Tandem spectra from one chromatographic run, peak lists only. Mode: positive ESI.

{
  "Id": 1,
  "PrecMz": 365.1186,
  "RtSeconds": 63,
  "msms": [[92.0321, 82], [116.0723, 66], [125.0199, 73], [131.0621, 66], [180.0712, 100], [192.0712, 66], [205.0983, 91], [227.0818, 68], [253.3015, 70], [256.9151, 84], [274.8529, 70], [274.9390, 70], [313.9748, 89], [330.0688, 70]]
}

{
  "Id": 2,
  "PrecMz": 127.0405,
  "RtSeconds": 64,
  "msms": [[84.9606, 24], [85.0483, 4], [95.0039, 7], [99.9890, 5], [102.9710, 15], [109.0654, 8], [127.0385, 100]]
}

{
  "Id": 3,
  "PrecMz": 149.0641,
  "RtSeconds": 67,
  "msms": [[84.9582, 23], [86.0188, 25], [94.0275, 36], [95.0486, 16], [99.0034, 41], [105.0343, 100], [121.9703, 15], [122.0331, 16], [127.0351, 17], [130.9759, 21], [132.0647, 17], [138.0203, 23], [146.0330, 26]]
}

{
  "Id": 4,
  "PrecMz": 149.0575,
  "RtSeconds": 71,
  "msms": [[97.0012, 3], [97.9885, 6], [99.0052, 4], [99.0409, 3], [105.0336, 18], [107.0635, 3], [121.0270, 11], [128.0209, 4], [132.0019, 4], [138.0302, 6], [149.0599, 100]]
}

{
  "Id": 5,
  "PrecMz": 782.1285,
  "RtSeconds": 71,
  "msms": [[144.0811, 100], [145.0840, 18], [161.1056, 43], [162.1084, 26], [181.9992, 7], [185.0944, 7], [199.0062, 7], [234.0029, 7], [430.8800, 9], [519.9897, 9], [548.3721, 7], [622.0345, 22], [623.0377, 10], [736.9202, 9]]
}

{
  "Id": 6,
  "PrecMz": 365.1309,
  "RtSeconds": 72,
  "msms": [[107.0447, 8], [151.0976, 8], [174.9862, 10], [195.1167, 8], [199.0344, 8], [202.9945, 9], [231.7572, 29], [246.9780, 8], [279.0417, 9], [287.1280, 8], [301.0669, 7], [306.0657, 8], [356.9792, 9], [365.1344, 100]]
}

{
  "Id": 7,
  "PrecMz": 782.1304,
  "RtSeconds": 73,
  "msms": [[144.0494, 8], [144.0793, 94], [145.0840, 14], [161.1077, 100], [162.1103, 9], [388.0830, 5], [389.0308, 5], [424.4517, 7], [444.8948, 5], [492.4776, 6], [502.3889, 5], [583.9026, 6], [600.8257, 6], [622.0322, 32]]
}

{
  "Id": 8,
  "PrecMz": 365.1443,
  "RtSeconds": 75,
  "msms": [[155.0642, 74], [161.1047, 53], [185.0503, 65], [199.0374, 74], [287.1305, 100], [287.8865, 58], [302.9859, 53], [303.1160, 49], [322.9210, 53], [323.1169, 53], [332.2112, 56], [336.9555, 74], [337.2045, 58], [360.9742, 74]]
}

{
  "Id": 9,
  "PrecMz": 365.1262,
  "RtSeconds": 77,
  "msms": [[77.0556, 47], [90.9761, 53], [105.0457, 49], [166.0965, 62], [230.0929, 81], [235.0639, 55], [256.0608, 51], [261.0509, 57], [287.1360, 62], [307.2394, 51], [323.1873, 100], [337.2057, 55], [342.0720, 55], [356.8854, 49]]
}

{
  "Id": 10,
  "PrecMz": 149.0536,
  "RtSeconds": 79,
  "msms": [[77.0377, 22], [90.9780, 18], [99.0001, 37], [105.0345, 100], [122.0185, 47]]
}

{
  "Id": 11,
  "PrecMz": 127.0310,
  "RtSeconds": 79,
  "msms": [[82.0405, 27], [84.9605, 100], [86.9950, 26], [102.9658, 53], [109.0121, 32], [125.0197, 19]]
}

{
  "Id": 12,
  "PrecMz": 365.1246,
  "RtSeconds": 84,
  "msms": [[105.0336, 40], [129.0547, 40], [140.9987, 51], [149.0241, 44], [158.0942, 43], [197.0707, 40], [210.0277, 36], [230.0967, 100], [242.0945, 49], [247.0798, 36], [247.1279, 42], [287.1319, 53], [337.2010, 67], [338.2034, 38]]
}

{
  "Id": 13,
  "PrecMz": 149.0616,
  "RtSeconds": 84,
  "msms": [[88.9486, 4], [95.0510, 5], [97.0283, 4], [99.0034, 4], [105.0334, 14], [128.0257, 5], [137.0387, 8], [142.9837, 5], [149.0596, 100]]
}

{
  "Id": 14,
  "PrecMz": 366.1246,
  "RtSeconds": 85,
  "msms": [[114.0372, 53], [138.9613, 51], [145.0687, 47], [160.0434, 100], [161.0465, 57], [163.0799, 58], [180.0675, 51], [231.0923, 49], [245.0347, 47], [271.9995, 51], [275.9787, 72], [302.9904, 55], [364.1349, 92], [366.1245, 92]]
}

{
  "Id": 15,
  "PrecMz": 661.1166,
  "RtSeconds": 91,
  "msms": [[208.0641, 12], [220.0240, 9], [238.0438, 10], [246.0124, 10], [252.0253, 15], [256.0436, 10], [264.0210, 29], [273.0234, 13], [282.0280, 76], [300.0398, 20], [453.0602, 100], [454.0776, 23], [456.0670, 13], [471.0682, 54]]
}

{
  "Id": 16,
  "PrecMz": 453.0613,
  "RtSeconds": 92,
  "msms": [[174.0295, 14], [208.0594, 14], [220.0302, 16], [236.0263, 13], [238.0379, 26], [246.0087, 13], [254.0320, 17], [264.0190, 13], [267.0612, 12], [273.0238, 14], [281.8179, 11], [282.0287, 100], [283.0305, 12], [300.0418, 19]]
}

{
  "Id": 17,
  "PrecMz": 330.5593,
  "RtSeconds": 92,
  "msms": [[144.0365, 6], [149.0611, 100], [162.0540, 55], [190.0483, 6], [208.0600, 18], [210.0427, 7], [228.0555, 12], [238.0373, 10], [254.0401, 10], [256.0468, 18], [264.0175, 14], [278.0410, 7], [282.0273, 88], [300.0277, 15]]
}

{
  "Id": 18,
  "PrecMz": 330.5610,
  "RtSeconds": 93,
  "msms": [[105.0322, 18], [149.0600, 100], [162.0513, 38], [163.0591, 13], [190.0475, 26], [208.0609, 21], [220.0288, 17], [228.0577, 10], [238.0397, 10], [254.0352, 11], [256.0497, 19], [282.0289, 54], [283.0355, 19], [300.0368, 9]]
}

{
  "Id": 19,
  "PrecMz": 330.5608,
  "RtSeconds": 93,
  "msms": [[149.0598, 100], [162.0547, 66], [163.0586, 5], [190.0524, 7], [202.0262, 5], [208.0590, 28], [220.0243, 8], [238.0417, 8], [254.0302, 6], [256.0459, 11], [264.0169, 13], [273.0247, 5], [282.0296, 50], [283.0320, 8]]
}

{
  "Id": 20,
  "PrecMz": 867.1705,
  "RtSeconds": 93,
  "msms": [[174.0246, 22], [246.0095, 9], [254.0376, 10], [264.0130, 11], [282.0262, 57], [440.4391, 9], [451.0333, 8], [453.0621, 100], [454.0551, 20], [455.0511, 16], [471.0728, 67], [472.0813, 21], [624.5098, 10], [660.1068, 35]]
}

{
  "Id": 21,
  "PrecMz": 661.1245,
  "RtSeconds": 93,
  "msms": [[162.0515, 12], [202.0194, 10], [211.0467, 12], [238.0389, 15], [246.0098, 9], [264.0196, 37], [273.0237, 14], [282.0316, 65], [300.0360, 10], [453.0119, 9], [453.0618, 100], [454.0630, 25], [471.0734, 46], [472.0744, 10]]
}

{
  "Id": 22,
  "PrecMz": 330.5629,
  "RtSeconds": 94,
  "msms": [[149.0594, 100], [162.0544, 56], [190.0511, 24], [208.0576, 11], [209.0060, 7], [238.0424, 10], [256.0529, 9], [264.0139, 6], [273.0352, 5], [282.0274, 23], [283.0345, 6], [300.0357, 14], [301.9976, 4], [320.0005, 6]]
}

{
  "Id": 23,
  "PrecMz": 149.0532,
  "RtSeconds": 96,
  "msms": [[78.0391, 19], [86.0187, 15], [105.0330, 100], [122.0122, 15], [125.0644, 12], [130.0359, 14], [145.0218, 9]]
}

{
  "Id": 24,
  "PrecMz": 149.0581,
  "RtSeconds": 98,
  "msms": [[88.0764, 3], [105.0346, 14], [122.0213, 5], [126.9731, 2], [128.9737, 4], [130.0122, 3], [130.0868, 2], [131.0032, 2], [131.9999, 2], [146.0314, 3], [149.0604, 100]]
}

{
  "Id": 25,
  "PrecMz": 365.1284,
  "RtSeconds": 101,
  "msms": [[135.0032, 44], [160.0452, 100], [176.0603, 58], [181.0470, 52], [189.1672, 52], [199.1055, 46], [233.9903, 75], [241.0419, 52], [249.0292, 50], [280.9478, 50], [288.9501, 48], [337.2104, 48], [338.2108, 46], [363.1792, 81]]
}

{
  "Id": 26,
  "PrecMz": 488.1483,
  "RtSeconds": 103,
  "msms": [[105.0302, 10], [194.9755, 11], [211.0461, 8], [285.0770, 9], [306.1144, 9], [321.0871, 11], [326.9812, 10], [349.0882, 100], [350.0895, 15], [427.1304, 12], [428.0856, 9], [442.1699, 13], [446.0901, 10], [471.1322, 10]]
}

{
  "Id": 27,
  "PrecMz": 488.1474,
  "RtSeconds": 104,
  "msms": [[105.0331, 43], [146.0618, 12], [160.0433, 24], [243.0442, 11], [255.0436, 10], [305.0927, 21], [349.0874, 100], [350.0970, 23], [351.1020, 12], [407.0465, 11], [427.0784, 11], [427.1328, 15], [428.1384, 15], [440.2209, 12]]
}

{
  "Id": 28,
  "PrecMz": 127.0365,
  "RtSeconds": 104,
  "msms": [[79.0192, 13], [84.9594, 56], [116.9707, 4], [127.0394, 100]]
}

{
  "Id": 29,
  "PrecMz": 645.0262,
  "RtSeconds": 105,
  "msms": [[149.0627, 60], [202.9648, 79], [318.0215, 68], [331.1958, 57], [417.1917, 85], [419.8701, 62], [427.0736, 83], [474.3529, 100], [487.4821, 74], [512.0380, 66], [533.0243, 85], [589.0817, 72], [597.9077, 70], [620.8250, 64]]
}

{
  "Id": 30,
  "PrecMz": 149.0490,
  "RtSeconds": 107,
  "msms": [[105.0340, 100], [108.9866, 11], [120.9671, 15], [133.0217, 17], [147.0035, 16]]
}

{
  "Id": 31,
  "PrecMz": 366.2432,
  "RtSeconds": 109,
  "msms": [[113.0318, 18], [114.0387, 19], [137.0586, 35], [160.0412, 100], [162.0467, 10], [169.0870, 10], [172.0671, 11], [192.0246, 10], [207.0594, 9], [236.1293, 61], [292.8143, 10], [296.0847, 11], [358.2419, 10], [366.2408, 93]]
}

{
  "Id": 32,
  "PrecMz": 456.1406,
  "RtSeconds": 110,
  "msms": [[149.0608, 10], [160.0445, 49], [217.0554, 12], [235.0723, 12], [252.0842, 12], [260.0742, 12], [280.0737, 14], [305.0700, 15], [321.0948, 15], [331.2235, 11], [349.0856, 54], [422.0845, 12], [439.1188, 100], [456.1406, 18]]
}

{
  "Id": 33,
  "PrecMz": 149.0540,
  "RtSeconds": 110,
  "msms": [[84.9513, 14], [97.9929, 22], [105.0321, 100], [126.9615, 12], [130.0298, 17], [134.0514, 49], [139.0137, 31], [145.0100, 17], [145.0576, 19], [146.9951, 24]]
}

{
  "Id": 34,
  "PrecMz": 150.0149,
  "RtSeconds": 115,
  "msms": [[97.9895, 15], [99.0026, 12], [105.0374, 100], [106.0355, 15], [130.0093, 14], [132.0087, 15], [132.8717, 12], [136.9938, 12], [139.9849, 13], [150.0162, 52]]
}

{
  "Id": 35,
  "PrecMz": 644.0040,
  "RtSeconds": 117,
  "msms": [[184.1036, 7], [204.0661, 7], [240.8671, 6], [267.9880, 7], [282.0532, 7], [292.8582, 7], [300.0942, 9], [337.0988, 7], [375.1198, 6], [385.0610, 11], [425.0537, 7], [545.2363, 7], [554.5931, 10], [644.0111, 100]]
}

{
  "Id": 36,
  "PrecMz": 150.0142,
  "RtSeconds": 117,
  "msms": [[84.9595, 16], [88.0144, 16], [105.0199, 17], [105.0375, 12], [106.0373, 21], [118.9844, 19], [128.0169, 19], [140.0332, 15], [150.0156, 100]]
}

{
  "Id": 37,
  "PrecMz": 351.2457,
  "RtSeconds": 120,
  "msms": [[98.0572, 7], [100.0776, 7], [128.1070, 10], [138.0897, 9], [149.0622, 14], [150.0656, 7], [151.1023, 11], [163.0469, 7], [206.1186, 100], [207.1216, 17], [208.1199, 11], [213.0102, 8], [309.1585, 10], [320.0411, 9]]
}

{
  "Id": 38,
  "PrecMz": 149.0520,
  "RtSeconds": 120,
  "msms": [[79.0563, 30], [95.0846, 25], [99.0033, 62], [105.0328, 100], [118.0069, 30], [119.0178, 26], [130.0074, 28], [132.0995, 25], [146.0573, 30]]
}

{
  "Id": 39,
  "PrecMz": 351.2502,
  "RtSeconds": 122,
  "msms": [[99.0467, 8], [121.0668, 7], [128.1061, 14], [138.9879, 7], [160.0999, 7], [168.9931, 7], [183.0665, 8], [206.1193, 100], [207.1209, 28], [209.0796, 8], [252.9955, 8], [262.0355, 9], [325.9711, 9], [334.2956, 9]]
}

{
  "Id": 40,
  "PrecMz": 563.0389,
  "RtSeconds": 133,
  "msms": [[156.0137, 6], [157.0194, 7], [186.0770, 6], [271.0256, 6], [293.0129, 100], [295.0140, 9], [311.0332, 6], [363.0055, 11], [428.7071, 5], [443.5303, 5], [470.2246, 5], [490.9653, 5], [493.5904, 7], [494.9967, 6]]
}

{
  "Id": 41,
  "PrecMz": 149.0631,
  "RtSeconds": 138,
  "msms": [[98.9647, 4], [102.0906, 5], [105.0335, 26], [106.0298, 5], [113.9663, 3], [123.0297, 8], [130.0674, 5], [130.0822, 6], [131.0878, 3], [131.9998, 11], [133.0479, 4], [134.0375, 5], [149.0600, 100]]
}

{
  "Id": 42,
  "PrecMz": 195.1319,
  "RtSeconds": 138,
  "msms": [[110.0619, 21], [120.0805, 39], [126.0913, 29], [132.0823, 22], [135.0432, 34], [149.0981, 20], [153.9591, 18], [154.1216, 25], [170.1050, 20], [170.9992, 18], [180.1024, 23], [187.1182, 31], [190.0886, 29], [195.1288, 100]]
}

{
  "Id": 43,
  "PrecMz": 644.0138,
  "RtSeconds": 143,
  "msms": [[80.9502, 10], [127.0562, 10], [206.9718, 9], [229.1455, 12], [284.0020, 9], [339.0073, 11], [429.9659, 12], [446.0556, 11], [498.0172, 10], [508.0661, 10], [510.1137, 11], [520.5161, 11], [602.0170, 11], [644.0120, 100]]
}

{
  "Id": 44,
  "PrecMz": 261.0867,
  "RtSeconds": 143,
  "msms": [[105.0364, 11], [139.0545, 10], [170.0573, 10], [173.1070, 7], [177.0464, 7], [181.0182, 10], [197.0725, 11], [199.0935, 7], [215.0415, 11], [215.0824, 31], [216.0857, 12], [217.1004, 14], [243.0264, 9], [261.0846, 100]]
}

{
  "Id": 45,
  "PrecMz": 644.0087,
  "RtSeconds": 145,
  "msms": [[177.0629, 12], [187.1452, 16], [249.9975, 13], [335.9667, 14], [338.0593, 10], [364.1930, 9], [373.0163, 9], [458.5380, 10], [485.9511, 10], [500.9138, 10], [514.5898, 14], [532.9752, 10], [570.2935, 13], [644.0087, 100]]
}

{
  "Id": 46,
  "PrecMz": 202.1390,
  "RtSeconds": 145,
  "msms": [[84.0817, 15], [98.9845, 7], [124.0751, 8], [125.0829, 39], [126.0913, 22], [133.0819, 6], [140.0977, 13], [146.0390, 6], [166.0723, 6], [177.9870, 7], [193.0927, 9], [195.1124, 28], [196.1517, 7], [202.1388, 100]]
}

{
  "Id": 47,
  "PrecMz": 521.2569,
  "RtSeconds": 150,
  "msms": [[165.1044, 6], [171.0429, 5], [175.0875, 8], [183.1468, 12], [211.1442, 6], [212.0556, 6], [215.1366, 16], [312.1910, 26], [355.9152, 5], [377.0029, 5], [409.2323, 10], [481.0814, 5], [504.8856, 7], [521.2570, 100]]
}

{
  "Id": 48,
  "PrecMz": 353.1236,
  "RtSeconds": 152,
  "msms": [[107.0489, 14], [112.0214, 12], [148.0783, 14], [160.0446, 64], [161.0465, 18], [189.0685, 67], [191.0797, 12], [246.0849, 20], [311.0990, 14], [319.1287, 14], [323.1046, 75], [324.1108, 16], [349.0880, 100], [351.0979, 14]]
}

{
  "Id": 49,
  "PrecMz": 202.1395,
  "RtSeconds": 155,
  "msms": [[86.0971, 15], [110.0603, 17], [124.0773, 22], [125.0832, 53], [126.0917, 59], [140.0986, 19], [163.1221, 15], [175.1196, 14], [193.0908, 22], [194.1086, 14], [195.1102, 24], [196.1263, 22], [199.0699, 33], [202.1398, 100]]
}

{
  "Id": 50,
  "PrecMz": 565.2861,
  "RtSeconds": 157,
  "msms": [[79.0718, 3], [105.0346, 3], [178.0745, 3], [233.0306, 3], [246.9941, 4], [298.8713, 5], [337.2686, 3], [395.0412, 5], [420.0539, 4], [450.2889, 4], [471.9283, 4], [484.1864, 3], [539.2115, 4], [565.2849, 100]]
}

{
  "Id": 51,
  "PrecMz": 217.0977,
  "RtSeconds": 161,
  "msms": [[84.9583, 6], [95.0143, 5], [105.0323, 11], [143.0604, 6], [156.9758, 6], [157.8029, 8], [160.9902, 5], [172.0799, 14], [193.0126, 6], [194.9413, 5], [199.0901, 18], [200.1241, 4], [204.0573, 12], [217.0970, 100]]
}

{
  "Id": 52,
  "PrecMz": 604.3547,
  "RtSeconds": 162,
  "msms": [[89.0624, 23], [134.0934, 18], [210.9015, 14], [221.1428, 19], [336.0304, 14], [362.9788, 14], [419.3162, 14], [450.5478, 17], [470.0931, 16], [498.9664, 16], [587.3275, 100], [588.3298, 32], [601.1046, 15], [604.3566, 77]]
}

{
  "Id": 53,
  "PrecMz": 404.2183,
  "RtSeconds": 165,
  "msms": [[131.0393, 7], [161.1025, 10], [166.0904, 13], [193.0939, 21], [196.0212, 9], [261.1219, 14], [263.1365, 8], [279.1344, 22], [280.1431, 79], [281.1471, 14], [296.9219, 7], [379.0941, 9], [402.2103, 19], [404.2189, 100]]
}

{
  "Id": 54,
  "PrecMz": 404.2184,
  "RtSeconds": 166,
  "msms": [[161.1064, 3], [166.0863, 4], [193.0970, 10], [194.1214, 4], [215.1231, 4], [235.0056, 3], [235.1395, 5], [279.1363, 9], [280.1424, 67], [281.1446, 12], [282.1467, 5], [402.1386, 3], [402.2257, 5], [404.2198, 100]]
}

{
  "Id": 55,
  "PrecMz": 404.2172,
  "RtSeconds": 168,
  "msms": [[146.0834, 3], [166.0848, 4], [175.0830, 5], [193.0998, 8], [203.1195, 4], [261.1255, 4], [262.1305, 4], [263.1424, 3], [279.1336, 14], [280.1433, 65], [281.1419, 11], [386.2071, 4], [402.1986, 12], [404.2183, 100]]
}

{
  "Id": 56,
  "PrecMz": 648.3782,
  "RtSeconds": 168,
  "msms": [[140.0562, 5], [232.9272, 7], [337.1060, 100], [338.0706, 6], [338.1094, 10], [340.3813, 7], [355.0139, 6], [365.1415, 6], [393.6807, 6], [409.2301, 7], [485.7437, 9], [632.3511, 7], [645.0157, 7], [648.3749, 18]]
}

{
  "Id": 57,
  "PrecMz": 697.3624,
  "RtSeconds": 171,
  "msms": [[155.0738, 1], [281.0563, 1], [342.1081, 1], [407.9744, 1], [482.5242, 2], [487.0639, 1], [497.7113, 1], [515.6635, 1], [589.8340, 1], [622.0307, 1], [676.4149, 2], [687.2146, 2], [694.4236, 2], [697.3635, 100]]
}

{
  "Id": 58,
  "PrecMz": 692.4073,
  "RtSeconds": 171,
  "msms": [[83.0539, 6], [89.0592, 11], [101.0726, 5], [133.0843, 17], [177.1086, 6], [323.0944, 6], [337.1058, 6], [347.0705, 5], [385.0746, 6], [485.0817, 6], [555.8769, 6], [675.3756, 44], [676.3875, 16], [692.4066, 100]]
}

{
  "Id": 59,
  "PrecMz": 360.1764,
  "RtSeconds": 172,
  "msms": [[99.0427, 5], [109.0638, 5], [163.0753, 25], [173.0960, 5], [180.0348, 5], [213.0707, 7], [252.1305, 11], [254.2862, 6], [275.0925, 5], [287.2540, 6], [337.1987, 5], [341.1425, 9], [351.1661, 6], [360.1784, 100]]
}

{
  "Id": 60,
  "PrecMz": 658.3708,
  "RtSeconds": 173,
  "msms": [[145.0944, 5], [197.1202, 5], [203.8490, 5], [213.1417, 5], [220.0301, 6], [254.0830, 5], [256.0487, 6], [294.1794, 7], [330.1922, 5], [340.0316, 5], [341.1627, 7], [598.0286, 5], [655.4369, 6], [658.3718, 100]]
}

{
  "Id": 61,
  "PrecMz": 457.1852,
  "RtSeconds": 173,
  "msms": [[115.0898, 4], [136.0781, 4], [164.0717, 10], [169.0370, 8], [228.0792, 14], [229.0771, 7], [243.0858, 5], [271.0912, 4], [287.1052, 7], [314.0851, 12], [332.1000, 100], [333.1064, 11], [455.2370, 5], [457.1805, 16]]
}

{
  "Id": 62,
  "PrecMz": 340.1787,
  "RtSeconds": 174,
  "msms": [[121.0289, 5], [147.0462, 5], [147.0882, 6], [163.0739, 10], [165.0757, 6], [223.0592, 5], [231.0660, 5], [231.0959, 6], [292.9218, 5], [337.0992, 5], [338.0621, 5], [338.1093, 100], [338.1784, 10], [340.1787, 66]]
}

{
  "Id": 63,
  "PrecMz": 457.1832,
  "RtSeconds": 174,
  "msms": [[118.0878, 9], [165.0750, 12], [215.9034, 8], [257.1266, 17], [257.1818, 8], [271.0773, 10], [272.0819, 8], [315.1058, 8], [332.1024, 100], [333.0999, 27], [377.4259, 9], [404.1021, 9], [454.7032, 8], [457.1892, 13]]
}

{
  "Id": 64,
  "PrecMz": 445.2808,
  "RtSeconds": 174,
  "msms": [[166.0872, 13], [177.0550, 14], [180.1031, 17], [193.1036, 12], [243.1373, 12], [270.1887, 11], [277.0582, 11], [295.0739, 13], [303.1871, 12], [320.1992, 12], [321.2100, 59], [322.2000, 13], [443.3323, 11], [445.2793, 100]]
}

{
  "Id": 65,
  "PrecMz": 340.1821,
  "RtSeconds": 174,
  "msms": [[105.0333, 5], [136.0785, 7], [163.0741, 8], [165.0689, 7], [212.9932, 6], [247.0903, 6], [270.1137, 6], [275.9978, 7], [283.0625, 5], [295.0495, 5], [330.2044, 6], [335.0605, 6], [338.1071, 100], [338.1695, 7]]
}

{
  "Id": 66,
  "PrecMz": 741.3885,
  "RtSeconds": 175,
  "msms": [[133.0858, 2], [168.8920, 1], [173.0972, 2], [207.0620, 2], [303.1277, 1], [349.9766, 2], [397.1893, 2], [483.1108, 2], [577.5006, 2], [639.5612, 2], [720.3930, 2], [737.4432, 4], [738.4280, 3], [741.3893, 100]]
}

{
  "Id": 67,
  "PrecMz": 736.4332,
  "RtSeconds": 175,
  "msms": [[89.0591, 32], [112.0441, 11], [133.0831, 38], [223.0811, 10], [258.0755, 13], [335.2835, 11], [407.0415, 10], [471.1567, 13], [520.4611, 9], [609.7155, 9], [668.1219, 10], [719.4128, 33], [720.4088, 14], [736.4330, 100]]
}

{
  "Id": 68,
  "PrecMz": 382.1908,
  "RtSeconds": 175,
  "msms": [[89.0588, 6], [99.0457, 4], [133.0843, 4], [143.0740, 4], [210.0046, 3], [230.1110, 3], [247.9234, 3], [284.9973, 4], [358.7983, 4], [361.0210, 3], [371.2033, 6], [380.1193, 3], [380.1751, 5], [382.1895, 100]]
}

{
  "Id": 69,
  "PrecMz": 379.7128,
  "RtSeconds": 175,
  "msms": [[77.0392, 31], [89.0584, 100], [165.0537, 37], [187.0744, 48], [220.0889, 34], [230.1129, 47], [233.0797, 47], [279.0475, 37], [315.1881, 32], [331.1722, 36], [347.1651, 34], [356.6568, 48], [371.1926, 80], [372.1789, 32]]
}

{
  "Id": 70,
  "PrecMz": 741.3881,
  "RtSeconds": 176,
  "msms": [[349.9479, 2], [512.4773, 1], [546.2100, 1], [590.1399, 2], [625.1277, 1], [644.0163, 2], [681.0594, 1], [693.4572, 1], [695.2867, 2], [720.4094, 2], [737.4335, 2], [738.4398, 2], [739.4364, 3], [741.3885, 100]]
}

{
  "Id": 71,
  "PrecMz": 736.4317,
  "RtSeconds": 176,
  "msms": [[89.0577, 9], [109.0260, 8], [133.0858, 17], [177.1114, 13], [244.1016, 9], [249.9677, 8], [396.1182, 9], [472.0232, 10], [518.1278, 10], [696.0736, 9], [703.1178, 8], [719.4008, 19], [720.4050, 21], [736.4247, 100]]
}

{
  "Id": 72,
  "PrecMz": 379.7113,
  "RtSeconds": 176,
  "msms": [[87.0445, 36], [89.0613, 41], [133.0890, 41], [195.0737, 28], [222.1502, 27], [242.0449, 29], [246.1269, 27], [305.1516, 40], [307.1166, 28], [337.2035, 27], [360.0147, 42], [371.1969, 100], [371.6938, 29], [374.2661, 35]]
}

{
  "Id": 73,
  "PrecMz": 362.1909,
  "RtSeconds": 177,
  "msms": [[110.0703, 4], [120.0778, 4], [133.0858, 7], [134.0905, 4], [144.0785, 9], [163.0833, 5], [174.0814, 3], [188.1017, 4], [192.8846, 4], [265.1506, 3], [299.1517, 4], [345.1559, 3], [360.2084, 5], [362.1952, 100]]
}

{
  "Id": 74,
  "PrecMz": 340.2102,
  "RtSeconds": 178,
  "msms": [[89.0592, 49], [107.0713, 14], [124.0795, 16], [133.0861, 12], [156.0920, 7], [163.0773, 11], [177.1140, 24], [183.0806, 7], [208.0566, 10], [255.9963, 8], [319.0813, 9], [323.0974, 8], [332.1638, 7], [338.1071, 100]]
}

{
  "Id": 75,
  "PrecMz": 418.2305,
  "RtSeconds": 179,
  "msms": [[99.0472, 5], [180.1013, 9], [193.0947, 16], [194.0949, 5], [207.1105, 6], [221.1303, 7], [257.1279, 5], [275.1447, 6], [293.1510, 14], [294.1566, 100], [295.1583, 11], [303.1687, 5], [382.0636, 4], [418.2365, 91]]
}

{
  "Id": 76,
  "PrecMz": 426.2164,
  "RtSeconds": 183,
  "msms": [[89.0610, 7], [95.0535, 4], [99.0495, 8], [133.0856, 8], [177.1118, 10], [219.1105, 6], [230.1166, 8], [259.0400, 5], [274.1437, 6], [288.9268, 6], [322.7268, 6], [391.1870, 5], [423.7031, 6], [426.2145, 100]]
}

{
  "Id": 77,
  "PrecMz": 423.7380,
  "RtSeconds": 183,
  "msms": [[89.0583, 100], [107.0674, 39], [133.0853, 81], [177.1172, 81], [179.0054, 44], [180.1010, 99], [180.9904, 51], [201.0119, 42], [252.1334, 42], [303.1648, 36], [305.1643, 45], [412.7698, 36], [415.2236, 66], [415.7318, 43]]
}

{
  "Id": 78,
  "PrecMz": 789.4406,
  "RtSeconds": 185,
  "msms": [[168.0441, 6], [228.9553, 6], [292.2170, 6], [307.2946, 6], [348.1844, 8], [365.1296, 9], [368.0462, 7], [388.0703, 7], [467.2164, 9], [468.1475, 6], [536.6221, 6], [657.9625, 6], [712.6391, 7], [789.4484, 100]]
}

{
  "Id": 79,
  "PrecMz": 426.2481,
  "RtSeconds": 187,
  "msms": [[89.0604, 54], [111.0495, 53], [133.0842, 64], [166.0903, 86], [188.1073, 100], [210.1059, 42], [219.1216, 65], [232.1303, 65], [254.1446, 70], [285.1659, 52], [303.1674, 77], [417.2442, 41], [417.7384, 53], [424.2083, 50]]
}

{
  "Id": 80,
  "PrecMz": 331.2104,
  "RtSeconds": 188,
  "msms": [[105.0321, 3], [137.9023, 3], [148.0357, 4], [149.0595, 67], [150.0469, 4], [150.0639, 4], [167.9558, 3], [170.0644, 3], [189.0872, 2], [210.1101, 3], [247.0704, 2], [267.1630, 3], [329.1945, 12], [331.2100, 100]]
}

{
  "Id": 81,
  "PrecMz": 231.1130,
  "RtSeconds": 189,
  "msms": [[106.0382, 7], [120.0909, 10], [157.9866, 7], [160.9892, 7], [165.0296, 7], [184.1226, 7], [196.1359, 7], [203.1181, 7], [209.0285, 8], [213.0982, 11], [218.1169, 9], [221.0312, 11], [227.1026, 7], [231.1166, 100]]
}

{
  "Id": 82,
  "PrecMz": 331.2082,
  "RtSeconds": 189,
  "msms": [[140.9772, 2], [149.0238, 2], [149.0603, 44], [191.2345, 3], [208.1021, 2], [216.0131, 2], [239.1523, 2], [255.0866, 2], [281.0911, 3], [287.0941, 3], [329.0557, 3], [329.1476, 5], [329.1899, 8], [331.2087, 100]]
}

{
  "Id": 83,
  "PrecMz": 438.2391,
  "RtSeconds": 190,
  "msms": [[133.0868, 16], [166.0907, 19], [177.1100, 11], [207.1120, 45], [208.1168, 12], [313.1579, 24], [314.1659, 47], [315.1669, 18], [318.0523, 13], [349.0657, 10], [378.1009, 47], [379.1077, 15], [420.1512, 23], [438.2403, 100]]
}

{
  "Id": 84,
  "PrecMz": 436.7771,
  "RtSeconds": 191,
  "msms": [[133.0862, 23], [207.1100, 22], [230.9706, 12], [249.0519, 15], [291.0698, 12], [306.0493, 12], [349.0790, 22], [368.0555, 13], [378.0964, 80], [379.1056, 14], [420.1468, 100], [421.1404, 26], [421.3503, 14], [428.2752, 11]]
}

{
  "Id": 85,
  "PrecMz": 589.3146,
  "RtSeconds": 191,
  "msms": [[87.0438, 22], [89.0615, 42], [131.0678, 18], [287.1507, 17], [331.1727, 16], [393.2014, 13], [447.1350, 14], [466.1785, 16], [510.2058, 14], [527.5482, 13], [586.3015, 34], [586.8152, 24], [586.8449, 24], [589.3148, 100]]
}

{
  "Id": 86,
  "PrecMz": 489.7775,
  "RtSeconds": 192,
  "msms": [[89.0604, 66], [133.0820, 49], [159.0149, 59], [166.0865, 38], [177.1116, 40], [188.1022, 46], [206.0790, 46], [222.9368, 38], [263.1451, 47], [328.1154, 38], [435.2224, 60], [478.7900, 49], [481.2609, 100], [481.7835, 77]]
}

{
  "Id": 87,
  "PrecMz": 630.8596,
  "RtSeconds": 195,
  "msms": [[133.0857, 57], [199.0924, 23], [225.0627, 27], [261.1314, 32], [438.2473, 27], [481.2542, 27], [549.4269, 25], [578.0766, 24], [619.8725, 52], [620.3675, 34], [622.3497, 90], [622.8566, 100], [623.3641, 34], [628.2572, 23]]
}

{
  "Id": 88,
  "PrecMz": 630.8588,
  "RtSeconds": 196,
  "msms": [[89.0574, 34], [107.0498, 32], [177.1075, 44], [196.0856, 32], [221.1424, 57], [227.1292, 36], [261.1297, 52], [305.1587, 47], [393.2033, 62], [396.0721, 41], [437.2323, 32], [622.3551, 51], [622.8510, 84], [630.8521, 100]]
}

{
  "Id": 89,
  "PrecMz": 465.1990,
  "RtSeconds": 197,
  "msms": [[211.1255, 12], [264.0712, 7], [269.1333, 7], [270.1367, 6], [272.1405, 8], [285.1591, 15], [331.0074, 7], [343.1668, 6], [344.1771, 46], [345.1713, 8], [412.2863, 8], [447.2174, 7], [449.9145, 7], [465.2045, 100]]
}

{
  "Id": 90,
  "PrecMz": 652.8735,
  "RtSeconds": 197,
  "msms": [[89.0590, 15], [167.0721, 6], [231.0622, 6], [267.1712, 22], [303.1311, 12], [337.1055, 100], [338.1109, 9], [375.1187, 6], [569.3183, 5], [644.3734, 16], [644.8719, 15], [645.3452, 7], [651.2831, 12], [652.8698, 14]]
}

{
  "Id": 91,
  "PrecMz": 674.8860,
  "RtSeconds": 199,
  "msms": [[87.0456, 18], [133.0852, 26], [134.0897, 14], [337.0971, 15], [341.1496, 17], [365.1351, 34], [377.1504, 14], [664.4055, 20], [666.3818, 100], [666.8785, 52], [667.3803, 28], [667.8740, 15], [672.9131, 15], [674.8766, 87]]
}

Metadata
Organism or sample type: Homo sapiens
MS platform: impact
Method: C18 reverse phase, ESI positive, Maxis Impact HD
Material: feces
Clinical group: healthy
Extract: ethanol-water (9:1)
Time: day 2
Study: Malawi Legume Study
